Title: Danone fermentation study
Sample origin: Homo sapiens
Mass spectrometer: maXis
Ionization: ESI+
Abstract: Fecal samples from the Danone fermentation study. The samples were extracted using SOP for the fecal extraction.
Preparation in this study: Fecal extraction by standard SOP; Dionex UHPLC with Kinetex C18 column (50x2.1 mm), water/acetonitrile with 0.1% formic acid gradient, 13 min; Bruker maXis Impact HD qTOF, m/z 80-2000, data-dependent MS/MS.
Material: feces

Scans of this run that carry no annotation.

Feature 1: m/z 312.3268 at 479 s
mass_to_charge: [85.1112, 88.0756, 95.0868, 126.8638, 127.0371, 135.1136, 149.0609, 149.1297, 151.1093, 158.1652, 231.0274, 239.2338, 241.2030, 241.8185, 243.1673, 269.2231, 270.2856, 281.9678, 287.1016, 295.2140, 310.3077, 312.3270]
i: [11, 78, 8, 9, 12, 10, 102, 9, 14, 9, 7, 6, 6, 11, 8, 7, 39, 18, 9, 6, 29, 999]

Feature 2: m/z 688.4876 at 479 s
mass_to_charge: [81.0310, 99.0785, 101.0982, 115.0695, 117.0900, 133.0866, 157.1208, 175.1336, 186.1252, 215.1455, 233.1754, 244.1678, 273.1901, 299.7250, 331.2093, 389.2455, 447.2913, 479.2587, 497.2718, 505.3330, 685.4844, 688.4828]
i: [180, 182, 215, 166, 899, 182, 222, 999, 543, 367, 367, 372, 372, 194, 330, 166, 218, 271, 377, 290, 213, 300]

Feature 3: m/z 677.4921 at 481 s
mass_to_charge: [87.0447, 99.0829, 108.0860, 115.0727, 117.0920, 137.1054, 159.1349, 166.1255, 175.1318, 204.1113, 204.1543, 233.1738, 234.1738, 262.1944, 291.2129, 337.1072, 349.2526, 365.1373, 425.3052, 657.4705, 674.4824, 675.4411]
i: [221, 198, 384, 400, 796, 295, 118, 405, 999, 120, 410, 436, 158, 146, 156, 382, 186, 573, 106, 169, 184, 281]

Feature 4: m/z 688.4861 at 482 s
mass_to_charge: [87.0430, 99.0782, 101.0965, 115.0758, 117.0900, 157.1038, 175.1322, 186.1237, 215.1454, 233.1759, 244.1651, 273.1879, 291.2142, 302.2111, 302.7068, 331.2136, 447.2937, 505.3362, 563.3694, 622.4294, 679.4677, 685.4902]
i: [236, 222, 178, 158, 687, 260, 999, 807, 470, 591, 823, 394, 158, 368, 178, 298, 334, 431, 274, 168, 210, 272]

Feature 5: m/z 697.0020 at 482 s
mass_to_charge: [117.0901, 133.0835, 175.1349, 215.1464, 227.1287, 244.1655, 273.1828, 291.2112, 302.2086, 311.2950, 331.2390, 360.2540, 389.2522, 447.2904, 505.3366, 679.4639, 688.9886, 693.4553, 693.4874, 694.5214, 695.4981, 696.9990]
i: [767, 168, 346, 831, 240, 807, 266, 226, 392, 312, 320, 221, 282, 525, 261, 298, 242, 170, 186, 224, 461, 999]

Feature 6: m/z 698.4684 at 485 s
mass_to_charge: [101.0953, 115.0772, 118.0942, 175.1313, 185.1146, 215.1411, 233.1730, 255.1695, 311.2992, 313.1915, 401.2155, 429.2712, 447.2924, 563.3704, 619.4073, 677.4767, 679.4524, 687.0172, 695.4634, 696.0015, 696.4971, 698.4756]
i: [58, 55, 50, 119, 66, 121, 52, 65, 52, 68, 59, 55, 68, 118, 74, 51, 67, 68, 218, 101, 197, 999]

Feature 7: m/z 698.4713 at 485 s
mass_to_charge: [89.0578, 115.0750, 125.0872, 175.1306, 185.1180, 186.1308, 233.1743, 243.1566, 244.1745, 272.1734, 273.1897, 301.7039, 401.2167, 403.2586, 425.2144, 563.3700, 679.4592, 694.4617, 695.4652, 695.9877, 696.4743, 698.4748]
i: [52, 71, 69, 80, 49, 88, 89, 57, 63, 90, 92, 53, 51, 55, 69, 58, 54, 49, 288, 147, 120, 999]

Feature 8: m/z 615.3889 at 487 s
mass_to_charge: [87.0437, 97.0629, 102.0751, 117.0911, 121.0638, 123.1153, 125.0966, 149.0935, 173.1000, 185.0995, 199.0207, 262.1404, 318.2219, 335.2406, 353.2671, 423.3520, 599.4089, 604.4078, 611.4360, 613.4142, 613.4661, 615.3798]
i: [234, 95, 87, 234, 95, 89, 285, 142, 159, 112, 170, 112, 103, 148, 109, 109, 137, 106, 109, 112, 578, 999]

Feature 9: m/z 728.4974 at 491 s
mass_to_charge: [117.0912, 175.1334, 186.1250, 215.1421, 233.1746, 244.1656, 302.2071, 331.2227, 360.2496, 389.2528, 447.2946, 505.3354, 563.3782, 679.4575, 717.5113, 724.9742, 725.4497, 725.4929, 726.0275, 726.3871, 726.5272, 728.5003]
i: [69, 47, 36, 34, 34, 41, 30, 18, 18, 33, 18, 40, 29, 23, 32, 41, 29, 26, 102, 18, 119, 999]

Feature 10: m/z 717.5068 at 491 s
mass_to_charge: [81.0300, 87.0441, 99.0809, 101.0968, 115.0744, 117.0916, 157.1017, 157.1244, 175.1319, 186.1237, 215.1427, 233.1740, 244.1662, 273.1848, 291.2209, 302.2079, 389.2496, 447.2924, 505.3348, 563.3736, 621.4221, 715.4807]
i: [184, 205, 380, 230, 371, 999, 169, 429, 567, 772, 658, 482, 605, 432, 202, 408, 434, 280, 384, 356, 340, 245]

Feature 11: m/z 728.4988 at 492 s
mass_to_charge: [99.0833, 117.0916, 186.1218, 215.1491, 233.1735, 244.1698, 255.1544, 273.1902, 389.2514, 447.2881, 505.3300, 621.4141, 679.4589, 717.5131, 718.0114, 724.4623, 724.9671, 725.4695, 725.5309, 726.0202, 726.5227, 728.4980]
i: [29, 75, 22, 36, 27, 28, 23, 46, 36, 20, 39, 33, 21, 31, 31, 20, 32, 30, 21, 128, 80, 999]

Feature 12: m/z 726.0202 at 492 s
mass_to_charge: [99.0808, 117.0904, 175.1336, 186.1233, 215.1490, 273.1880, 291.2167, 302.2070, 389.2496, 447.2994, 505.3373, 563.3781, 593.3331, 667.3351, 717.5159, 722.5919, 723.3931, 723.4867, 723.5464, 724.3964, 724.4720, 726.0237]
i: [227, 356, 228, 252, 284, 283, 119, 118, 250, 250, 169, 125, 177, 141, 114, 219, 999, 191, 222, 521, 505, 783]

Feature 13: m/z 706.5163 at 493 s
mass_to_charge: [87.0449, 99.0791, 115.0757, 117.0906, 118.0944, 137.1054, 157.1233, 166.1257, 175.1335, 176.1375, 204.1522, 233.1761, 234.1785, 262.1976, 291.2135, 291.7294, 349.2581, 365.1395, 651.3307, 702.9579, 703.4473, 703.4886]
i: [354, 321, 491, 999, 201, 365, 245, 231, 872, 166, 569, 680, 164, 322, 351, 157, 187, 407, 354, 254, 162, 208]

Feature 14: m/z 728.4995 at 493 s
mass_to_charge: [99.0798, 117.0912, 175.1366, 186.1239, 215.1484, 233.1740, 244.1666, 273.1886, 302.2115, 389.2534, 447.2922, 505.3407, 563.3792, 621.4056, 717.5116, 718.0084, 724.9703, 725.4790, 725.5330, 726.0192, 726.5213, 728.4985]
i: [19, 47, 47, 44, 49, 35, 42, 47, 27, 23, 27, 23, 34, 21, 23, 29, 37, 40, 26, 166, 126, 999]

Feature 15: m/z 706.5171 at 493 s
mass_to_charge: [87.0420, 99.0792, 108.0856, 115.0736, 117.0916, 137.1061, 157.1227, 166.1269, 175.1334, 204.1536, 233.1743, 262.1989, 291.2148, 349.2603, 365.1386, 367.2688, 425.3147, 651.3373, 702.9663, 703.4703, 703.5291, 704.4658]
i: [396, 279, 336, 499, 922, 485, 328, 313, 999, 546, 910, 315, 398, 168, 603, 170, 172, 148, 200, 386, 228, 150]

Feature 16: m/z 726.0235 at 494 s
mass_to_charge: [99.0787, 115.0753, 117.0893, 175.1279, 215.1454, 244.1674, 273.1909, 302.2047, 302.7073, 305.0402, 447.2996, 505.3366, 563.3820, 717.5098, 718.0053, 722.9974, 723.3911, 723.4837, 723.5345, 724.3978, 724.4660, 726.0191]
i: [119, 141, 339, 224, 206, 239, 140, 292, 215, 118, 206, 218, 128, 207, 139, 129, 999, 213, 118, 690, 621, 759]

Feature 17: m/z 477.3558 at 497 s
mass_to_charge: [81.0728, 83.0815, 95.0888, 97.0954, 133.0939, 149.1360, 150.1385, 151.1174, 155.9888, 171.1203, 172.1233, 177.1626, 211.0958, 269.1628, 345.0765, 415.4268, 439.3139, 444.4257, 474.2789, 475.2162, 475.2460, 477.3557]
i: [12, 9, 11, 7, 8, 8, 8, 8, 8, 11, 10, 10, 12, 9, 9, 10, 9, 12, 17, 10, 8, 999]

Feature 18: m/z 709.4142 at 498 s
mass_to_charge: [87.0448, 117.0908, 337.1032, 365.1384, 523.2109, 579.2747, 651.3358, 653.3497, 654.3501, 707.3036, 707.3997, 709.4133]
i: [23, 16, 20, 42, 15, 20, 48, 59, 19, 24, 460, 999]

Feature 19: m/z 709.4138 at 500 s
mass_to_charge: [87.0444, 99.0811, 117.0879, 145.0872, 159.1401, 229.1466, 233.1697, 365.1352, 366.1389, 505.2791, 577.2639, 579.2843, 607.3049, 607.3462, 651.3347, 653.3468, 654.3578, 706.4316, 706.4987, 707.3979, 707.4762, 709.4127]
i: [25, 20, 17, 17, 15, 16, 16, 85, 16, 15, 15, 28, 15, 21, 28, 67, 41, 15, 17, 342, 35, 999]

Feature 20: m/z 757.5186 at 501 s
mass_to_charge: [81.0299, 117.0899, 175.1326, 186.1251, 244.1679, 273.1830, 291.2100, 302.2062, 331.2318, 365.1410, 389.2530, 390.2679, 473.3108, 505.3368, 621.4161, 746.5378, 754.0039, 754.5402, 755.0424, 755.4244, 755.5455, 757.5213]
i: [40, 71, 42, 37, 18, 34, 20, 34, 22, 26, 40, 21, 16, 16, 19, 26, 18, 27, 164, 17, 222, 999]

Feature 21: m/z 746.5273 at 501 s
mass_to_charge: [81.0306, 117.0907, 157.1211, 175.1335, 186.1236, 215.1457, 233.1772, 244.1651, 270.7112, 273.1890, 291.2132, 302.2080, 302.7091, 331.2225, 389.2641, 447.2941, 505.3347, 563.3747, 621.4207, 679.4512, 737.5031, 744.8403]
i: [142, 999, 220, 481, 284, 463, 268, 406, 163, 430, 140, 411, 159, 186, 141, 260, 324, 358, 247, 211, 135, 210]

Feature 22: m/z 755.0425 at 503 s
mass_to_charge: [115.0771, 117.0901, 175.1320, 186.1234, 215.1465, 233.1741, 244.1672, 273.1849, 302.2089, 331.2047, 389.2538, 447.2923, 505.3287, 563.3735, 621.4249, 679.4569, 737.4950, 746.5307, 747.0352, 752.5677, 753.5189, 755.0427]
i: [84, 284, 192, 138, 103, 103, 220, 144, 97, 94, 223, 208, 121, 255, 95, 101, 109, 252, 156, 97, 89, 999]

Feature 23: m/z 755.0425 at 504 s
mass_to_charge: [99.0821, 117.0912, 157.1218, 175.1322, 186.1240, 215.1480, 244.1645, 273.1852, 302.2093, 389.2527, 447.2916, 505.3396, 561.3589, 563.3782, 621.4236, 679.4614, 738.5003, 747.5325, 752.5594, 753.0605, 753.4851, 755.0396]
i: [118, 303, 84, 132, 134, 128, 136, 222, 104, 165, 227, 258, 95, 98, 159, 183, 98, 126, 138, 111, 112, 999]

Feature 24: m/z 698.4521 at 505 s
mass_to_charge: [81.0306, 87.0449, 115.0744, 200.1203, 203.1240, 229.1465, 241.0991, 259.1673, 287.1896, 295.1509, 384.3244, 423.3660, 649.4470, 675.4519, 675.9773, 690.4202, 695.0172, 695.4754, 695.5452, 695.9713, 696.4741, 698.4542]
i: [54, 110, 37, 30, 32, 51, 25, 26, 23, 24, 24, 25, 29, 56, 32, 25, 27, 40, 34, 244, 331, 999]

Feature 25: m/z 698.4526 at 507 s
mass_to_charge: [83.0865, 87.0427, 88.0470, 117.0970, 123.0837, 171.1339, 200.1245, 203.1266, 225.1139, 261.1707, 345.2068, 416.7520, 417.2418, 573.3669, 654.4207, 675.4295, 695.4512, 695.5211, 695.9739, 696.4803, 696.5746, 698.4546]
i: [45, 275, 64, 51, 36, 38, 40, 79, 41, 42, 38, 37, 34, 34, 40, 38, 41, 77, 437, 302, 38, 999]

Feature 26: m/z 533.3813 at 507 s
mass_to_charge: [147.0399, 201.1666, 211.1349, 217.1608, 237.1582, 249.1117, 282.2758, 299.2790, 495.3956, 499.4500, 513.4344, 530.3918, 531.3758, 533.3817]
i: [5, 6, 6, 6, 5, 9, 28, 8, 6, 6, 8, 8, 47, 999]

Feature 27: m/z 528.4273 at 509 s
mass_to_charge: [107.0888, 108.0866, 121.1000, 123.0768, 149.0612, 149.0933, 166.1272, 167.1043, 177.1300, 191.0999, 195.0997, 209.1143, 210.1208, 227.1210, 228.1232, 407.3452, 493.3922, 494.3980, 511.4054, 512.3959, 525.4250, 526.4200]
i: [135, 135, 162, 123, 131, 216, 143, 490, 131, 154, 158, 999, 220, 123, 131, 131, 598, 220, 405, 305, 174, 127]

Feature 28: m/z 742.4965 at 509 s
mass_to_charge: [87.0435, 99.0788, 101.0968, 117.0920, 175.1322, 203.1326, 233.1773, 273.1951, 360.2542, 380.2470, 429.3717, 445.2717, 679.4554, 680.4639, 681.4776, 719.4916, 737.4955, 739.5653, 740.0147, 740.5176, 740.5754, 742.4946]
i: [184, 66, 66, 114, 171, 57, 99, 82, 60, 74, 63, 57, 64, 57, 55, 78, 75, 156, 147, 186, 75, 999]

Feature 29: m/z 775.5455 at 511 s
mass_to_charge: [81.0326, 99.0813, 101.0945, 117.0901, 157.1194, 175.1328, 184.0760, 186.1264, 215.1451, 233.1756, 244.1656, 273.1882, 273.6952, 302.7146, 337.1071, 389.2497, 447.2955, 505.3236, 563.3846, 621.4118, 773.5321, 775.5340]
i: [141, 142, 153, 999, 164, 461, 266, 238, 331, 466, 322, 424, 219, 159, 151, 166, 198, 252, 218, 175, 145, 204]

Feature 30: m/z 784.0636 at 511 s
mass_to_charge: [99.0810, 117.0896, 175.1347, 215.1446, 260.2373, 273.1798, 389.2493, 447.2930, 505.3379, 563.3781, 588.5295, 606.5557, 621.4193, 737.5137, 750.5922, 751.5892, 775.5592, 780.4590, 781.4684, 781.5750, 782.5317, 784.0689]
i: [225, 286, 242, 165, 270, 202, 140, 167, 207, 155, 317, 134, 264, 216, 134, 208, 144, 227, 192, 394, 144, 999]

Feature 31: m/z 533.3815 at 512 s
mass_to_charge: [121.0663, 129.0569, 161.1268, 177.1067, 195.1095, 204.1547, 218.1276, 249.1144, 249.1466, 259.1216, 275.1244, 282.2773, 347.7975, 375.9774, 438.6546, 462.3197, 530.3916, 531.1751, 531.3017, 531.3923, 531.4407, 533.3817]
i: [6, 6, 6, 5, 6, 6, 5, 6, 8, 6, 8, 13, 7, 7, 5, 6, 8, 6, 7, 28, 8, 999]

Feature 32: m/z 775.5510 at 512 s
mass_to_charge: [81.0308, 99.0805, 117.0913, 157.1204, 175.1324, 184.0737, 186.1241, 215.1454, 233.1719, 244.1667, 273.1872, 291.2134, 302.2057, 328.7543, 331.2238, 389.2579, 447.2948, 505.3339, 563.3771, 621.4243, 737.5067, 775.5513]
i: [221, 288, 999, 176, 753, 134, 368, 524, 168, 410, 547, 220, 158, 174, 193, 139, 271, 309, 292, 167, 149, 250]

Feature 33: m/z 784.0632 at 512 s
mass_to_charge: [99.0818, 115.0762, 117.0906, 175.1333, 215.1447, 244.1623, 260.2375, 273.1865, 389.2539, 447.2934, 505.3367, 563.3785, 588.5325, 621.4214, 679.4601, 737.5000, 750.5864, 776.0610, 780.4600, 781.5836, 782.0957, 784.0644]
i: [122, 71, 121, 189, 72, 94, 94, 118, 130, 129, 142, 134, 105, 162, 103, 107, 121, 85, 137, 175, 81, 999]

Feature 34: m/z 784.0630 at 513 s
mass_to_charge: [99.0797, 117.0900, 175.1326, 186.1207, 260.2357, 273.1859, 331.2054, 389.2549, 447.2912, 505.3356, 563.3765, 621.4161, 622.4166, 679.4642, 680.4694, 737.5015, 738.5068, 776.0515, 780.4534, 781.5801, 782.0911, 784.0637]
i: [101, 380, 185, 116, 80, 96, 111, 140, 258, 258, 216, 231, 93, 115, 81, 149, 88, 105, 124, 242, 102, 999]

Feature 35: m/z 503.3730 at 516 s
mass_to_charge: [83.0864, 85.1008, 97.0667, 97.0926, 119.0822, 123.0310, 133.0994, 144.1362, 162.1371, 166.0544, 171.1369, 173.1330, 190.2406, 219.0958, 221.1093, 337.0996, 355.8694, 398.3867, 457.2789, 501.3748, 501.4182, 503.3687]
i: [29, 31, 33, 31, 39, 37, 37, 29, 29, 52, 39, 34, 39, 68, 36, 32, 29, 28, 45, 85, 51, 999]

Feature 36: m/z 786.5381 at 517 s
mass_to_charge: [81.0317, 117.0898, 175.1324, 186.1252, 233.1723, 244.1652, 273.1857, 302.2087, 389.2523, 447.2975, 505.3335, 563.3771, 621.4188, 679.4634, 737.5109, 775.5501, 776.0479, 783.0511, 783.5646, 784.0645, 784.5667, 786.5417]
i: [13, 29, 28, 21, 15, 21, 22, 26, 20, 23, 26, 22, 19, 15, 17, 16, 16, 31, 35, 177, 142, 999]

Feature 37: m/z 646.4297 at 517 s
mass_to_charge: [79.0560, 87.0444, 117.0908, 157.1248, 177.1211, 279.2379, 281.1348, 293.1960, 337.1025, 338.1089, 371.2450, 391.2381, 425.2519, 472.3968, 477.3577, 623.4391, 629.4723, 643.4265, 643.5093, 643.9513, 644.4528, 646.4293]
i: [39, 45, 56, 180, 46, 50, 45, 42, 681, 43, 42, 57, 41, 44, 112, 59, 44, 151, 64, 228, 243, 999]

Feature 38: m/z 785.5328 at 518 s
mass_to_charge: [101.0954, 117.0900, 157.1024, 175.1331, 233.1726, 273.1861, 337.0992, 365.1375, 387.2355, 389.2608, 447.2910, 505.3352, 563.3756, 564.3903, 621.4203, 679.4643, 737.5109, 781.5763, 782.5872, 783.0532, 783.5715, 785.5382]
i: [60, 115, 59, 54, 72, 91, 58, 84, 54, 60, 99, 132, 58, 49, 99, 117, 65, 71, 117, 103, 203, 999]

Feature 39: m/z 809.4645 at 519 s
mass_to_charge: [115.0751, 117.0894, 175.1310, 186.1243, 195.1469, 233.1779, 331.2293, 389.2527, 505.2744, 563.3793, 635.3423, 679.4578, 707.4132, 735.4063, 737.5018, 739.5502, 805.5485, 806.5443, 807.4536, 807.5203, 807.5672, 809.4662]
i: [52, 174, 94, 44, 66, 80, 110, 86, 50, 43, 34, 35, 46, 56, 45, 33, 67, 71, 36, 79, 89, 999]

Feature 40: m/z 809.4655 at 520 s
mass_to_charge: [99.0808, 101.0942, 108.0849, 117.0912, 175.1320, 176.1351, 233.0071, 244.1683, 313.1974, 341.0141, 365.1392, 505.3287, 563.3859, 635.3736, 679.4855, 753.3979, 805.5266, 806.5269, 806.5621, 807.5391, 807.5674, 809.4711]
i: [76, 43, 67, 140, 128, 53, 42, 46, 75, 43, 55, 69, 47, 44, 44, 46, 63, 55, 73, 74, 88, 999]

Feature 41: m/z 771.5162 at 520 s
mass_to_charge: [87.0438, 99.0792, 115.0762, 157.1181, 185.1187, 186.1278, 229.1390, 233.1772, 331.2067, 503.3232, 505.3435, 621.4155, 680.4719, 719.4938, 737.5092, 748.5157, 749.0090, 767.5611, 768.5295, 769.0511, 769.5436, 771.5181]
i: [75, 52, 41, 65, 35, 42, 41, 68, 43, 36, 46, 41, 42, 37, 42, 66, 51, 45, 42, 120, 221, 999]

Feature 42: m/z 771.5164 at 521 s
mass_to_charge: [87.0453, 99.0822, 115.0719, 117.0894, 157.1238, 184.0756, 200.1214, 215.1427, 244.1698, 389.2488, 505.3383, 563.3799, 679.4581, 720.4909, 748.5216, 749.0111, 749.5182, 768.5631, 769.0372, 769.4761, 769.5438, 771.5189]
i: [69, 62, 37, 47, 37, 44, 41, 39, 44, 35, 36, 34, 51, 38, 75, 48, 36, 34, 267, 34, 227, 999]

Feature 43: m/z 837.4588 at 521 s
mass_to_charge: [87.0390, 89.0534, 117.0904, 175.1351, 244.1693, 337.1024, 365.1906, 621.4183, 635.3412, 669.2684, 725.3281, 726.3411, 781.4011, 782.3967, 833.4792, 833.5562, 834.4588, 834.5266, 834.5704, 835.4915, 835.5916, 837.4620]
i: [45, 39, 56, 40, 44, 54, 48, 48, 46, 60, 98, 55, 82, 39, 50, 45, 70, 53, 89, 240, 117, 999]

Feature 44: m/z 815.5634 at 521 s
mass_to_charge: [99.0784, 117.0896, 175.1352, 244.1660, 273.1851, 302.2122, 331.2250, 355.0275, 365.1364, 447.2918, 563.3719, 621.4175, 679.4566, 727.4359, 737.4988, 795.5510, 804.5670, 812.5806, 813.0847, 813.5023, 813.5859, 815.5609]
i: [23, 56, 49, 20, 24, 20, 28, 22, 20, 24, 26, 25, 29, 25, 20, 21, 32, 24, 220, 30, 183, 999]

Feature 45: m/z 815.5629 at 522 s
mass_to_charge: [117.0904, 175.1332, 186.1231, 233.1743, 244.1662, 273.1895, 313.2009, 355.0329, 389.2503, 447.2916, 505.3329, 563.3812, 621.4293, 639.3342, 679.4596, 727.4319, 737.4981, 738.5061, 795.5385, 813.0865, 813.5848, 815.5625]
i: [34, 28, 12, 13, 25, 27, 15, 38, 15, 26, 23, 35, 27, 15, 31, 17, 28, 14, 18, 153, 156, 999]

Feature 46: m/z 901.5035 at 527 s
mass_to_charge: [101.0684, 137.1418, 175.1325, 231.0077, 533.2630, 635.3470, 734.5450, 815.0297, 815.5659, 816.0599, 816.4669, 816.5656, 817.0604, 817.5500, 897.5728, 897.6355, 897.6716, 898.5737, 898.6572, 899.5997, 899.6716, 901.5049]
i: [63, 56, 55, 55, 47, 139, 80, 54, 493, 537, 48, 400, 135, 48, 82, 64, 70, 53, 115, 225, 102, 999]

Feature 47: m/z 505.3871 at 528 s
mass_to_charge: [97.0550, 137.0990, 139.0784, 142.9394, 175.1341, 181.1199, 191.0994, 284.3266, 313.2136, 313.9699, 327.0861, 364.3369, 365.1431, 377.1604, 395.3042, 457.2540, 459.2920, 491.1663, 491.3201, 503.2887, 503.4040, 505.3864]
i: [23, 21, 37, 36, 24, 21, 22, 22, 54, 41, 24, 22, 25, 24, 21, 29, 28, 22, 26, 212, 28, 999]

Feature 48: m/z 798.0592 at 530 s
mass_to_charge: [87.0452, 101.0974, 115.0761, 117.0909, 137.1078, 175.1325, 204.1567, 233.1748, 262.1971, 291.2237, 320.2438, 447.2896, 505.3338, 563.3738, 679.4619, 748.5209, 777.5318, 778.0430, 794.5814, 795.5336, 795.5914, 798.0624]
i: [539, 227, 562, 919, 249, 424, 206, 406, 340, 286, 216, 239, 303, 204, 214, 214, 410, 315, 229, 513, 264, 999]

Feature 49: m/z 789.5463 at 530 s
mass_to_charge: [81.0314, 87.0444, 99.0783, 115.0762, 117.0902, 137.1058, 157.1238, 175.1327, 200.1218, 204.1515, 229.1426, 233.1725, 475.2890, 785.5187, 785.6079, 785.8490, 786.0181, 786.5258, 786.6141, 787.0320, 787.5331, 787.6118]
i: [141, 220, 103, 137, 173, 121, 100, 174, 111, 124, 237, 150, 108, 788, 279, 90, 999, 652, 149, 281, 228, 117]

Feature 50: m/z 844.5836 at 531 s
mass_to_charge: [87.0423, 117.0903, 175.1309, 215.1478, 302.2090, 365.1319, 389.2471, 505.3454, 785.8519, 808.0014, 833.5839, 840.5974, 840.9186, 841.2341, 841.4941, 841.5844, 841.9265, 842.1046, 842.2450, 842.6067, 842.8959, 844.5818]
i: [54, 38, 56, 28, 38, 29, 40, 32, 36, 31, 28, 38, 41, 54, 32, 110, 81, 257, 28, 251, 38, 999]

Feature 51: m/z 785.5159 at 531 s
mass_to_charge: [87.0444, 99.0793, 101.1006, 115.0751, 117.0923, 145.0843, 157.1205, 185.1152, 200.1236, 203.1289, 229.1439, 233.1760, 258.1657, 287.1839, 417.2455, 762.5139, 763.0187, 781.5698, 782.5335, 783.0363, 783.5415, 785.5160]
i: [159, 20, 24, 27, 26, 26, 20, 20, 20, 42, 23, 25, 37, 31, 25, 64, 29, 30, 27, 411, 385, 999]

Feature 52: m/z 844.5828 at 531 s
mass_to_charge: [99.0814, 117.0880, 233.1757, 331.2244, 337.1059, 365.1338, 447.2928, 505.3349, 621.4214, 679.4499, 737.5172, 795.5517, 834.0711, 840.8903, 841.2307, 841.5745, 841.9103, 842.1039, 842.6079, 842.6746, 843.0560, 844.5865]
i: [19, 34, 22, 23, 23, 23, 21, 30, 32, 33, 24, 25, 18, 23, 30, 57, 20, 125, 209, 31, 23, 999]

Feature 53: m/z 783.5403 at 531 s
mass_to_charge: [87.0449, 99.0804, 101.0950, 117.0891, 233.1768, 273.1834, 287.1827, 371.2393, 417.2443, 762.4643, 762.5225, 763.0121, 763.5202, 764.0246, 779.5093, 780.4830, 780.5542, 780.6426, 781.0580, 781.5416, 781.5972, 783.5391]
i: [678, 135, 68, 102, 71, 71, 74, 73, 84, 72, 135, 126, 72, 73, 79, 119, 194, 79, 164, 150, 95, 999]

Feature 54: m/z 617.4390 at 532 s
mass_to_charge: [101.0531, 145.1020, 203.1299, 211.1392, 307.1616, 333.1267, 333.1643, 334.1731, 335.1754, 337.1062, 345.1982, 361.2005, 463.1082, 525.3480, 527.4058, 573.3594, 614.4145, 614.4509, 615.3478, 615.3816, 615.4612, 617.4412]
i: [16, 16, 24, 15, 18, 15, 75, 23, 36, 24, 16, 18, 15, 15, 18, 19, 22, 23, 15, 21, 86, 999]

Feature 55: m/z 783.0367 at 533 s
mass_to_charge: [81.0307, 87.0431, 117.0916, 203.1282, 233.1762, 258.1634, 316.7096, 365.1286, 369.2348, 611.4393, 733.9968, 762.5087, 763.0175, 763.5162, 779.4559, 779.5276, 780.1628, 780.5616, 780.6561, 781.0763, 781.5212, 783.0373]
i: [183, 834, 113, 110, 67, 120, 76, 55, 72, 63, 83, 175, 285, 113, 127, 92, 65, 295, 59, 194, 226, 999]

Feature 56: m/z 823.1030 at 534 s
mass_to_charge: [87.0450, 99.0797, 101.0952, 115.0766, 117.0918, 137.1077, 157.1211, 166.1278, 175.1334, 195.1497, 204.1573, 224.1701, 233.1755, 262.1959, 291.2177, 320.2378, 367.2697, 819.8801, 820.5782, 820.9191, 821.2609, 821.5339]
i: [206, 106, 221, 127, 999, 155, 196, 132, 886, 106, 249, 125, 780, 309, 330, 177, 110, 144, 185, 148, 107, 173]

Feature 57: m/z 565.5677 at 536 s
mass_to_charge: [81.0312, 117.0909, 175.1335, 186.1255, 215.1451, 247.8314, 281.2959, 282.2796, 283.2822, 284.2879, 299.3056, 300.3110, 309.3278, 310.3106, 311.3150, 327.3362, 328.3374, 389.2480, 562.4193, 563.3918, 563.4177, 565.5683]
i: [42, 30, 20, 33, 26, 64, 110, 554, 132, 26, 132, 29, 104, 607, 131, 123, 32, 26, 36, 33, 38, 999]

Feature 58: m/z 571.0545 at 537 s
mass_to_charge: [81.0316, 99.0801, 117.0881, 215.1429, 247.8292, 267.1748, 273.1738, 282.2783, 283.2823, 284.2834, 300.3167, 310.3270, 311.3094, 312.3167, 337.1089, 438.2908, 447.3054, 505.3306, 563.3830, 567.5666, 569.4017, 571.0536]
i: [53, 47, 29, 63, 33, 51, 34, 31, 42, 64, 32, 30, 56, 54, 27, 36, 29, 49, 77, 44, 38, 999]

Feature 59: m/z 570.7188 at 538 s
mass_to_charge: [101.0976, 157.1051, 186.1236, 244.1603, 267.1985, 281.3003, 282.2793, 283.2826, 284.2827, 301.3095, 310.3069, 311.3186, 312.3170, 317.1702, 380.2392, 429.2853, 447.2913, 503.3332, 567.5755, 568.4628, 568.5752, 570.7194]
i: [28, 29, 29, 51, 53, 36, 33, 133, 60, 27, 71, 126, 88, 28, 28, 32, 48, 36, 135, 44, 89, 999]

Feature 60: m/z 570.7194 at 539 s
mass_to_charge: [81.0290, 87.0442, 99.0793, 157.1035, 175.1359, 244.1655, 247.8347, 273.1901, 282.2902, 283.2806, 284.2827, 312.3140, 380.2515, 389.2582, 429.2837, 447.2951, 505.3359, 563.3726, 567.5444, 567.5820, 568.5786, 570.7189]
i: [40, 37, 52, 40, 46, 40, 62, 36, 52, 87, 59, 71, 40, 40, 35, 42, 38, 65, 41, 113, 61, 999]

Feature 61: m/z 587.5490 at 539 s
mass_to_charge: [81.0714, 83.0842, 116.9319, 123.1185, 139.0748, 141.0630, 167.1147, 301.1359, 317.1750, 318.1784, 319.1876, 337.1013, 395.3656, 397.3365, 411.3650, 412.3630, 413.3756, 531.2494, 531.3960, 585.4039, 585.4479, 587.5502]
i: [9, 9, 11, 14, 9, 9, 9, 29, 11, 11, 14, 10, 11, 15, 87, 37, 14, 14, 15, 66, 29, 999]

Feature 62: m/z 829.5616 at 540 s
mass_to_charge: [87.0443, 99.0815, 115.0756, 117.0913, 175.1331, 186.1255, 215.1449, 233.1739, 244.1663, 273.1874, 389.2529, 447.2943, 505.3322, 563.3735, 621.4182, 679.4578, 737.5059, 795.5445, 806.5483, 827.0807, 827.5813, 829.5593]
i: [129, 147, 222, 320, 287, 146, 201, 204, 163, 218, 138, 161, 188, 217, 193, 175, 190, 174, 125, 118, 207, 999]

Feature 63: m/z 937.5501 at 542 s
mass_to_charge: [117.0907, 307.2651, 337.1081, 395.0224, 649.2814, 677.2890, 705.3421, 749.3430, 751.3586, 752.3539, 779.4126, 805.3951, 807.4171, 808.4141, 881.4929, 882.4962, 933.6207, 933.7160, 934.6507, 935.5368, 935.6527, 937.5506]
i: [24, 22, 31, 28, 24, 35, 20, 19, 35, 20, 28, 22, 41, 26, 34, 45, 26, 19, 29, 267, 50, 999]
